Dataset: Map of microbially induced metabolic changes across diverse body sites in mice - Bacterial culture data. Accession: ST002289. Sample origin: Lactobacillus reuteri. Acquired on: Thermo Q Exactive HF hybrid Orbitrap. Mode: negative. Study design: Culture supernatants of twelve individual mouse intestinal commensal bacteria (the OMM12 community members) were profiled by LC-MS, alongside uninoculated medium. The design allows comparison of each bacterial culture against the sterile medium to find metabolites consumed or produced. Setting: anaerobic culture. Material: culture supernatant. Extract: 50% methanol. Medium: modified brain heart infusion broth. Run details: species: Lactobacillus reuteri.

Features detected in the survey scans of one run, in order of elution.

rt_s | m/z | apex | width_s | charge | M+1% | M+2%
226 | 246.846 | 1.3e4 | 38 | - | - | -
227 | 89.040 | 1.1e5 | 9 | - | - | -
227 | 138.017 | 3.8e4 | 11 | - | - | -
227 | 89.019 | 2.0e4 | 10 | - | - | -
227 | 89.031 | 1.9e4 | 5 | - | - | -
227 | 116.058 | 1.7e4 | 8 | - | - | -
227 | 244.849 | 1.3e4 | 31 | - | - | -
228 | 89.008 | 1.0e5 | 5 | - | - | -
228 | 198.807 | 1.4e4 | 42 | - | - | -
229 | 231.076 | 2.7e4 | 8 | - | - | -
229 | 89.017 | 1.7e4 | 9 | - | - | -
229 | 215.103 | 5.3e4 | 8 | 1 | 13 | -
229 | 285.054 | 1.9e4 | 5 | - | - | -
230 | 89.009 | 7.0e4 | 4 | - | - | -
231 | 93.045 | 1.1e5 | 9 | - | - | -
231 | 93.009 | 7.7e4 | 11 | - | - | -
231 | 249.807 | 2.9e4 | 5 | - | - | -
231 | 198.076 | 1.3e4 | 7 | - | - | -
231 | 230.066 | 2.9e4 | 6 | - | - | -
231 | 266.826 | 2.3e4 | 3 | - | - | -
231 | 309.173 | 1.9e4 | 4 | - | - | -
232 | 148.007 | 3.4e4 | 7 | - | - | -
232 | 227.959 | 1.6e4 | 7 | - | - | -
233 | 159.077 | 1.1e5 | 5 | 1 | 5 | -
233 | 89.008 | 9.5e4 | 3 | - | - | -
233 | 89.040 | 6.4e4 | 4 | - | - | -
233 | 312.191 | 6.3e4 | 7 | - | - | -
233 | 283.102 | 4.9e4 | 9 | 1 | 12 | -
233 | 269.853 | 2.1e4 | 9 | - | - | -
233 | 176.874 | 1.8e4 | 18 | - | - | -
233 | 89.029 | 1.4e4 | 9 | - | - | -
233 | 100.914 | 1.3e4 | 7 | - | - | -
233 | 270.941 | 2.8e4 | 78 | - | - | -
233 | 299.033 | 2.7e4 | 5 | - | - | -
233 | 89.031 | 1.6e4 | 9 | - | - | -
233 | 193.071 | 1.2e4 | 12 | - | - | -
234 | 227.959 | 1.5e4 | 5 | - | - | -
235 | 156.066 | 3.0e4 | 8 | - | - | -
235 | 325.118 | 2.7e4 | 7 | - | - | -
235 | 229.047 | 2.3e4 | 10 | - | - | -
235 | 216.821 | 1.5e4 | 17 | - | - | -
235 | 325.103 | 1.2e4 | 7 | - | - | -
235 | 256.093 | 5.0e4 | 7 | 1 | 12 | -
235 | 290.862 | 3.0e4 | 7 | - | - | -
235 | 300.119 | 2.8e4 | 10 | - | - | -
235 | 89.018 | 2.0e4 | 4 | - | - | -
235 | 246.064 | 1.4e4 | 7 | - | - | -
235 | 229.118 | 1.4e4 | 12 | - | - | -
236 | 158.900 | 1.1e5 | 13 | 1 | 5 | -
236 | 199.880 | 9.7e4 | 4 | - | - | -
236 | 289.830 | 7.4e4 | 3 | - | - | -
236 | 206.854 | 7.1e4 | 3 | - | - | -
236 | 229.860 | 4.7e4 | 3 | - | - | -
236 | 262.833 | 3.9e4 | 3 | - | - | -
236 | 293.178 | 3.5e4 | 3 | 1 | 17 | -
236 | 245.817 | 3.5e4 | 5 | - | - | -
236 | 285.839 | 2.8e4 | 3 | - | - | -
236 | 169.989 | 2.8e4 | 4 | - | - | -
236 | 185.844 | 2.7e4 | 7 | - | - | -
236 | 201.926 | 2.7e4 | 5 | - | - | -
236 | 214.934 | 2.1e4 | 7 | - | - | -
236 | 313.868 | 1.9e4 | 4 | - | - | -
236 | 208.851 | 1.8e4 | 3 | - | - | -
236 | 97.968 | 1.4e4 | 7 | - | - | -
236 | 251.851 | 1.3e4 | 5 | - | - | -
237 | 183.847 | 4.8e4 | 7 | - | - | -
237 | 155.906 | 4.8e4 | 11 | - | - | -
237 | 249.807 | 3.9e4 | 6 | - | - | -
237 | 182.873 | 3.3e4 | 9 | - | - | -
237 | 259.900 | 3.1e4 | 3 | - | - | -
237 | 268.821 | 3.0e4 | 3 | - | - | -
237 | 239.827 | 2.9e4 | 4 | - | - | -
237 | 236.894 | 2.6e4 | 9 | - | - | -
237 | 196.097 | 2.4e4 | 7 | - | - | -
237 | 121.913 | 2.2e4 | 8 | - | - | -
237 | 274.857 | 1.9e4 | 4 | - | - | -
237 | 203.905 | 1.8e4 | 5 | - | - | -
237 | 343.081 | 1.7e4 | 5 | - | - | -
237 | 242.854 | 1.3e4 | 7 | - | - | -
237 | 179.879 | 1.2e4 | 6 | - | - | -
237 | 276.053 | 4.1e4 | 5 | - | - | -
237 | 89.030 | 1.9e4 | 10 | - | - | -
238 | 89.040 | 8.7e4 | 7 | - | - | -
238 | 184.072 | 3.9e4 | 9 | - | - | -
238 | 89.008 | 2.2e4 | 5 | - | - | -
238 | 114.056 | 1.3e4 | 8 | - | - | -
239 | 232.974 | 5.6e4 | 55 | - | - | -
239 | 216.087 | 3.6e4 | 7 | - | - | -
239 | 160.841 | 2.8e4 | 45 | - | - | -
239 | 238.032 | 2.4e4 | 7 | - | - | -
239 | 264.086 | 1.3e4 | 6 | - | - | -
239 | 265.147 | 7.4e4 | 4 | 1 | 13 | -
239 | 187.071 | 6.4e4 | 10 | 1 | 9 | -
239 | 113.035 | 6.2e4 | 8 | - | - | -
239 | 143.045 | 2.5e4 | 9 | - | - | -
240 | 89.040 | 8.5e4 | 3 | - | - | -
240 | 146.045 | 5.1e4 | 7 | - | - | -
240 | 146.982 | 4.9e4 | 35 | - | - | -
240 | 249.807 | 4.6e4 | 5 | - | - | -
240 | 157.871 | 4.1e4 | 27 | - | - | -
241 | 292.081 | 3.5e4 | 6 | 1 | 23 | -
241 | 184.061 | 3.3e4 | 6 | - | - | -
241 | 453.270 | 1.6e4 | 11 | - | - | -
241 | 277.103 | 1.5e4 | 9 | - | - | -
242 | 213.888 | 2.7e4 | 9 | - | - | -
242 | 364.150 | 2.3e4 | 7 | - | - | -
242 | 248.059 | 2.3e4 | 6 | - | - | -
242 | 247.107 | 1.8e4 | 8 | - | - | -
242 | 477.102 | 1.6e4 | 6 | - | - | -
242 | 227.959 | 1.6e4 | 4 | - | - | -
242 | 145.061 | 1.5e4 | 6 | - | - | -
242 | 244.970 | 9.7e4 | 48 | - | - | -
242 | 224.802 | 7.1e4 | 16 | - | - | -
242 | 339.118 | 4.4e4 | 8 | 1 | 20 | -
242 | 195.811 | 3.8e4 | 12 | - | - | -
242 | 257.818 | 2.3e4 | 6 | - | - | -
242 | 310.095 | 2.1e4 | 8 | - | - | -
242 | 246.846 | 2.0e4 | 6 | - | - | -
242 | 255.821 | 1.9e4 | 8 | - | - | -
242 | 244.849 | 1.9e4 | 7 | - | - | -
242 | 285.063 | 1.7e4 | 8 | - | - | -
242 | 102.056 | 1.5e4 | 6 | - | - | -
243 | 274.118 | 1.2e5 | 7 | 1 | 12 | -
243 | 316.737 | 1.1e5 | 16 | - | - | -
243 | 295.092 | 1.1e5 | 8 | - | - | -
243 | 257.113 | 4.2e4 | 6 | 1 | 13 | -
243 | 178.920 | 2.9e4 | 45 | - | - | -
243 | 219.076 | 2.6e4 | 8 | - | - | -
243 | 226.801 | 2.6e4 | 8 | - | - | -
243 | 289.742 | 1.7e4 | 13 | - | - | -
243 | 198.807 | 1.6e4 | 12 | - | - | -
243 | 320.124 | 1.5e4 | 9 | - | - | -
243 | 90.028 | 1.3e4 | 15 | - | - | -
243 | 175.957 | 1.2e4 | 17 | - | - | -
244 | 387.164 | 7.1e4 | 8 | 1 | 20 | -
244 | 97.931 | 2.4e4 | 45 | - | - | -
244 | 352.150 | 1.9e4 | 12 | - | - | -
244 | 292.093 | 1.8e4 | 6 | - | - | -
244 | 334.103 | 1.6e4 | 7 | - | - | -
244 | 183.040 | 3.9e4 | 6 | - | - | -
244 | 244.081 | 3.2e4 | 7 | - | - | -
244 | 157.870 | 2.6e4 | 16 | - | - | -
244 | 89.041 | 2.5e4 | 6 | - | - | -
244 | 89.017 | 1.8e4 | 8 | - | - | -
244 | 314.134 | 1.7e4 | 7 | - | - | -
244 | 89.031 | 1.5e4 | 12 | - | - | -
245 | 107.025 | 3.5e4 | 10 | - | - | -
245 | 157.050 | 1.5e4 | 9 | - | - | -
246 | 249.807 | 5.9e4 | 4 | - | - | -
246 | 148.979 | 1.6e4 | 24 | - | - | -
246 | 89.030 | 1.6e4 | 9 | - | - | -
246 | 278.827 | 1.3e4 | 20 | - | - | -
246 | 162.838 | 2.7e4 | 58 | - | - | -
246 | 439.218 | 1.6e4 | 13 | - | - | -
246 | 287.745 | 1.6e4 | 14 | - | - | -
246 | 121.051 | 1.6e4 | 4 | - | - | -
246 | 216.821 | 1.6e4 | 14 | - | - | -
246 | 188.056 | 1.4e4 | 12 | - | - | -
247 | 89.009 | 8.0e4 | 6 | - | - | -
247 | 201.087 | 3.5e4 | 16 | - | - | -
247 | 266.826 | 2.8e4 | 3 | - | - | -
247 | 204.066 | 1.8e4 | 54 | - | - | -
247 | 390.178 | 1.7e4 | 12 | - | - | -
247 | 212.055 | 1.6e4 | 10 | - | - | -
247 | 89.030 | 1.4e4 | 14 | - | - | -
248 | 212.038 | 8.2e4 | 5 | 1 | 9 | -
248 | 215.066 | 1.3e4 | 9 | - | - | -
248 | 249.807 | 4.7e4 | 17 | - | - | -
248 | 198.022 | 3.8e4 | 6 | - | - | -
249 | 318.736 | 4.9e4 | 16 | - | - | -
249 | 168.066 | 2.7e4 | 8 | - | - | -
249 | 226.829 | 2.4e4 | 28 | - | - | -
249 | 293.178 | 2.3e4 | 7 | - | - | -
249 | 242.854 | 2.1e4 | 13 | - | - | -
249 | 293.048 | 1.8e4 | 9 | - | - | -
249 | 421.145 | 1.8e4 | 7 | - | - | -
249 | 309.173 | 1.3e4 | 9 | - | - | -
250 | 299.113 | 3.6e4 | 6 | - | - | -
250 | 215.103 | 1.3e4 | 9 | - | - | -
250 | 89.008 | 6.4e4 | 5 | - | - | -
250 | 213.087 | 4.7e4 | 6 | - | - | -
250 | 197.092 | 3.1e4 | 5 | - | - | -
250 | 236.894 | 2.1e4 | 17 | - | - | -
250 | 89.019 | 1.5e4 | 11 | - | - | -
250 | 127.003 | 1.2e4 | 5 | - | - | -
251 | 158.900 | 6.6e4 | 14 | - | - | -
251 | 84.951 | 6.5e4 | 7 | - | - | -
251 | 265.147 | 4.9e4 | 7 | 1 | 14 | -
251 | 412.171 | 4.0e4 | 7 | 1 | 24 | -
251 | 345.118 | 1.4e4 | 12 | - | - | -
251 | 412.052 | 1.3e4 | 12 | - | - | -
252 | 314.113 | 4.9e4 | 6 | - | - | -
252 | 328.186 | 4.2e4 | 7 | 1 | 18 | -
252 | 253.043 | 3.3e4 | 8 | - | - | -
252 | 306.967 | 2.2e4 | 15 | - | - | -
252 | 284.980 | 1.3e4 | 7 | - | - | -
252 | 265.831 | 1.2e4 | 7 | - | - | -
252 | 191.049 | 9.9e4 | 5 | 1 | 6 | -
252 | 148.043 | 7.8e4 | 5 | - | - | -
252 | 245.816 | 2.4e4 | 11 | - | - | -
